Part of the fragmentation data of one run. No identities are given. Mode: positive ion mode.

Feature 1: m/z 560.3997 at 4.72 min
85.0981	38
89.0584	41
109.1035	55
127.0792	61
127.1114	48
129.1312	38
155.1138	57
177.1131	46
190.8957	62
222.9950	43
227.1693	40
271.1195	43
273.1921	38
343.2196	45
356.2762	43
400.1404	44
407.2077	45
417.2476	38
446.2402	38
449.2225	39
487.7060	46
515.2504	43
523.3866	38
525.3030	53
533.7474	38
543.3700	98
557.3239	44
560.3981	100

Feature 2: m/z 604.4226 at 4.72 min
87.0401	28
139.0722	26
155.0816	20
174.1493	20
177.1224	20
184.0747	32
191.1045	19
197.0753	23
231.1426	20
235.1554	20
243.1233	25
245.1392	30
283.0848	29
301.0651	20
305.1698	26
325.1670	20
385.0513	23
402.2507	29
415.2440	27
502.2431	18
509.0063	20
532.3384	23
553.2624	20
584.7075	26
587.4031	50
588.4099	27
601.3651	22
604.4248	100

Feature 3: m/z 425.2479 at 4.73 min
101.0617	37
114.1185	39
137.1262	35
167.1099	24
173.1277	22
204.0741	41
205.1461	30
213.0538	25
240.2307	39
258.1846	30
269.1754	27
275.1276	34
287.2002	26
313.0932	28
330.8663	25
343.0244	37
347.2605	37
358.1204	32
359.2084	34
369.2545	39
370.2407	30
374.1949	32
409.2623	33
411.2391	28
422.8456	52
423.2284	37
423.2345	36
425.2521	100

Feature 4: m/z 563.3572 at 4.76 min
95.0854	54
101.0697	65
151.1093	64
152.9378	72
161.1305	61
177.0514	73
213.1612	52
229.1432	54
229.1793	55
265.1464	55
272.2205	75
309.1416	52
321.2252	66
324.1176	53
327.0553	61
339.2024	58
349.1375	86
392.2545	58
453.2596	58
457.2849	60
507.3169	79
518.2466	66
527.2732	65
544.3166	53
560.3974	63
561.3311	62
561.4171	55
563.3553	100

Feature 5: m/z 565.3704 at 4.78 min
137.0564	45
143.1099	56
165.0885	40
175.0345	40
177.0543	100
189.0981	46
193.1186	53
205.1205	46
211.1459	52
251.1232	38
261.2633	59
266.1410	38
297.1834	38
365.1898	34
371.1488	60
408.3057	38
471.2524	35
490.2511	56
506.3322	35
518.1198	44
527.3005	35
535.8069	51
542.7963	53
549.2391	41
560.2843	34
563.3068	37
563.3596	69
565.3742	37

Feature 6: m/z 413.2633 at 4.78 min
99.0473	66
105.0696	44
109.0645	59
114.0931	46
121.0699	40
123.0466	53
125.0970	52
140.0670	53
155.1089	56
165.1268	49
175.1160	57
209.1172	49
211.1322	100
211.1661	44
219.1143	48
233.9163	51
241.2269	50
279.1617	50
305.2323	45
343.2601	43
377.2234	41
377.2736	53
379.2299	41
387.2232	55
395.2424	43
397.2111	46
398.3291	43
411.2671	42

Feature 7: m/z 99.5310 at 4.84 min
79.0160	52
88.0228	100
91.0277	53
97.0317	56

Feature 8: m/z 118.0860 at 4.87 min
76.0283	13
82.0324	19
100.0250	19
118.0879	100

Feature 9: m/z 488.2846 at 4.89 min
143.1086	39
163.1167	49
174.1387	52
175.1528	41
180.1103	42
181.1208	69
189.1097	50
195.1155	48
209.1142	42
214.9177	55
227.1276	100
245.1383	60
251.1640	52
283.1658	48
315.1718	38
333.2026	42
343.3078	39
389.1931	39
393.8622	40
437.2861	45
449.2981	43
453.2507	69
453.3312	43
456.8766	43
463.3067	52
469.2735	52
485.1409	44
486.2405	39

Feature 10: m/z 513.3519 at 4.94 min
104.1058	31
121.0633	33
135.0759	38
138.1008	32
139.0486	42
171.0569	33
193.1212	31
197.0994	33
205.1175	31
227.1312	31
229.1610	46
232.0439	36
250.1284	33
269.2012	38
273.1584	44
278.2123	31
335.3104	47
356.0127	33
381.8705	35
447.2271	37
452.0071	33
461.3083	41
468.3091	43
474.6543	33
475.2998	37
481.2864	40
500.1553	32
513.3586	100

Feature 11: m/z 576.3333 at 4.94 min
109.0660	79
126.0950	83
127.0790	86
155.0691	65
189.1143	73
213.1116	70
217.1118	83
227.1282	69
229.1580	84
250.2479	72
255.0952	69
269.0838	73
283.1882	100
304.0800	93
308.1424	96
329.2047	72
337.1913	72
339.2130	65
387.2502	66
398.2177	93
399.2378	72
409.2216	80
459.2675	66
486.7620	73
531.1093	66
533.3015	73
540.2838	65
576.3250	77

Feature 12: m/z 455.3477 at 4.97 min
114.0929	31
121.9969	26
133.1055	31
135.1152	25
140.0707	100
141.0861	46
165.1293	34
177.1659	39
195.1404	29
203.1068	27
240.1227	49
250.1820	30
263.1043	34
269.1687	26
284.9809	24
309.1553	35
309.2043	33
340.1951	28
371.2203	31
377.2348	27
387.9235	31
420.2820	39
421.2811	27
436.2889	37
436.3429	29
453.2084	25
453.2497	34
453.2888	29

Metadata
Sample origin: Homo sapiens
MS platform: maXis
Time: week 9
Material: skin swab, Foot
Clinical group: healthy
Method: C18 positive ESI, maXis Q-TOF
Treatment: personal products resumed
Project: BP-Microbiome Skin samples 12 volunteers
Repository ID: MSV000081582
